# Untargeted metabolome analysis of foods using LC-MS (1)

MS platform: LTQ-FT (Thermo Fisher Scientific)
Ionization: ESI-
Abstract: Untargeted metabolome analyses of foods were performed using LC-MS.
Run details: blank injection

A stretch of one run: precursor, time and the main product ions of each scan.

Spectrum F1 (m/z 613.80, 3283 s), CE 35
310.99=8
335.35=8
397.20=20
441.41=28
446.52=34
467.57=34
510.05=24
517.08=94
522.00=18
538.05=31
546.17=10
566.83=23
567.45=54
571.55=34
577.51=22
578.57=39
585.01=9
592.01=20
595.47=100
600.28=26
604.50=21
614.04=30

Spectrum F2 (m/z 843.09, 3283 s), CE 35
355.31=12
710.85=60
749.64=26
751.72=100
768.38=78
774.49=10
779.27=19
782.82=21
789.08=21
799.51=55
823.71=33
825.04=37
825.64=55
826.95=29

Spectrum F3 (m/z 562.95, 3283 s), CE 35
423.13=16
467.15=30
473.85=15
494.97=18
500.20=26
502.64=25
510.94=26
516.20=48
516.91=72
525.09=38
527.43=51
532.93=23
534.96=100
535.77=22
536.41=29
539.53=55
544.43=43
545.20=37
546.26=63
553.82=55
554.76=94
556.63=23

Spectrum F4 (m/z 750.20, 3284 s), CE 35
476.37=22
581.74=55
587.63=40
592.08=11
635.36=22
642.22=15
665.99=8
704.06=100
707.20=22
712.20=7
714.52=17
719.15=23
721.92=20

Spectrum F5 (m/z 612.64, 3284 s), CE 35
345.23=15
375.19=13
406.35=35
462.97=12
464.86=12
498.06=53
512.59=13
517.45=22
542.99=48
544.68=13
547.65=11
549.55=38
555.16=18
557.99=22
566.17=67
566.97=12
568.98=21
575.30=27
583.59=18
584.75=15
592.97=20
594.76=100

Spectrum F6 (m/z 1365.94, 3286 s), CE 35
751.00=38
1205.97=100

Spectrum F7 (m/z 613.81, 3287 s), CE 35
403.06=38
421.75=19
429.32=35
467.08=18
477.89=17
483.04=54
525.44=16
566.98=100
567.90=76
569.29=82
570.00=56
570.93=15
577.26=26
577.94=53
591.52=21
594.94=77
595.84=98
605.03=42

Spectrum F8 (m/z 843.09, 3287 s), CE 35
710.51=22
741.00=55
747.26=10
752.49=100
799.48=12
819.68=44
824.71=59
825.96=25

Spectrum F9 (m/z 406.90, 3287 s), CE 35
292.99=20
310.96=100
325.32=3
344.35=3
360.09=24
361.18=28
362.98=4
369.12=5
370.09=6
371.05=6
389.00=55

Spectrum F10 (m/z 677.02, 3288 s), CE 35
234.98=20
314.63=22
323.39=28
353.06=9
465.25=7
489.90=12
515.35=22
539.65=38
580.37=10
581.17=34
630.71=100
641.35=10
647.63=34
653.69=48
655.50=53
658.84=38
659.51=30
668.59=12

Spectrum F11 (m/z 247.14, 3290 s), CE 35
203.02=4
229.10=100
231.13=5

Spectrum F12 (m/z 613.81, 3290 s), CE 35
297.12=5
409.93=10
473.29=13
505.52=25
508.86=71
513.81=5
522.52=8
527.89=19
545.32=39
545.99=22
550.11=6
555.37=14
560.80=17
567.18=23
568.03=31
582.29=52
592.44=19
595.04=24
595.99=100
603.86=9
604.99=30
613.88=20

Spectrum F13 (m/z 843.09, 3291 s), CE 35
259.08=23
736.88=58
740.00=30
778.66=63
784.37=42
796.47=100
802.10=55
805.12=15
814.05=44
821.43=24
836.87=17

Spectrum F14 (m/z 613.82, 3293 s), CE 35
326.91=10
356.36=59
377.01=21
406.49=8
512.88=20
514.83=69
523.14=11
524.12=8
537.88=14
550.08=31
554.95=17
564.70=10
567.29=57
567.89=35
569.68=31
570.80=35
571.81=9
595.63=100
596.65=13
602.33=92
604.43=27
613.72=56

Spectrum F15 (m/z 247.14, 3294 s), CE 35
229.18=100
231.12=4

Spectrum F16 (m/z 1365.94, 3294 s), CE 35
1325.29=100

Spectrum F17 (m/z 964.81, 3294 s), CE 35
603.35=53
803.77=23
938.86=32
943.50=100

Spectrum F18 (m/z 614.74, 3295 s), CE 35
243.94=6
412.30=20
451.31=6
503.05=10
505.11=10
518.36=7
553.08=9
556.69=13
568.82=11
571.00=6
577.78=9
578.41=30
579.38=16
584.58=9
595.35=11
595.98=40
597.28=100
599.15=21
606.23=25

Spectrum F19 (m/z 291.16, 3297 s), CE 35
213.25=7
229.18=17
255.15=5
273.14=100

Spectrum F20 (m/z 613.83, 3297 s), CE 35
275.15=32
277.20=21
345.21=38
355.21=60
420.70=36
422.56=21
491.37=100
496.06=29
507.03=71
515.51=34
517.21=29
545.97=44
551.55=49
553.08=47
563.27=71
566.90=51
568.02=81
568.93=24
569.78=52
577.99=20
581.81=19
584.66=28

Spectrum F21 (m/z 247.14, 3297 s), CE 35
229.11=100
231.09=3

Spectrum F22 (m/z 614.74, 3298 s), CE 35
356.78=12
417.01=6
428.06=15
430.49=6
469.12=20
519.30=31
529.86=15
540.79=19
552.16=17
557.01=9
566.72=31
568.88=100
570.32=11
571.65=9
577.98=18
579.29=17
582.96=8
595.96=39
597.05=30
598.18=25
605.67=36
614.42=32

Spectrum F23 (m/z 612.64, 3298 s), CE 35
209.36=18
220.75=22
307.72=13
378.65=32
463.35=22
507.59=32
538.80=20
543.64=50
544.93=25
547.67=16
553.28=53
556.85=22
563.72=14
566.87=48
569.33=27
572.01=20
576.00=15
580.14=20
594.02=100
594.81=26
596.48=31
612.74=12

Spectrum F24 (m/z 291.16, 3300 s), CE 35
213.12=11
229.07=11
245.29=3
246.85=5
247.69=3
255.20=19
273.14=100

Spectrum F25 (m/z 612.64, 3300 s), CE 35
236.10=10
368.38=7
399.98=9
426.99=20
449.45=6
516.66=47
517.32=6
523.41=9
539.34=11
544.06=19
545.24=19
549.25=12
553.05=8
566.04=11
569.87=24
576.92=20
591.01=7
591.99=14
593.92=46
594.85=100
597.00=5
602.98=10

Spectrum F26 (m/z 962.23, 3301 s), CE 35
553.44=61
649.06=19
861.44=19
912.64=46
930.47=46
939.17=39
942.02=47
944.80=100
954.04=69

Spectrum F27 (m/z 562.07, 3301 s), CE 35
201.05=10
214.86=20
369.31=21
387.79=9
416.00=13
418.47=9
446.02=20
460.15=24
485.41=9
490.30=11
498.12=15
507.76=57
515.30=15
516.07=14
518.21=29
525.82=29
527.40=17
533.97=100
543.70=49
544.31=42
552.45=11
561.87=9

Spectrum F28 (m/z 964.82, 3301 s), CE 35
850.35=13
920.39=21
936.51=13
946.50=100
958.57=41

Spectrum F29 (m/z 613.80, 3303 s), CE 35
233.19=24
240.95=38
306.97=13
397.70=7
418.01=14
428.80=26
496.08=12
503.56=16
522.16=31
539.73=17
551.37=30
552.98=10
560.35=22
566.60=15
569.01=33
573.10=33
578.23=100
581.34=17
585.99=17
595.73=48
602.65=97
605.39=32

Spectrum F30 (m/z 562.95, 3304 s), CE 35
202.11=14
249.67=7
345.09=5
353.34=7
374.21=10
383.12=8
418.97=35
445.32=17
466.39=11
490.06=38
491.93=22
495.35=19
499.24=6
517.25=100
518.80=10
519.68=13
522.22=11
527.02=56
544.85=91
545.73=18
562.82=39
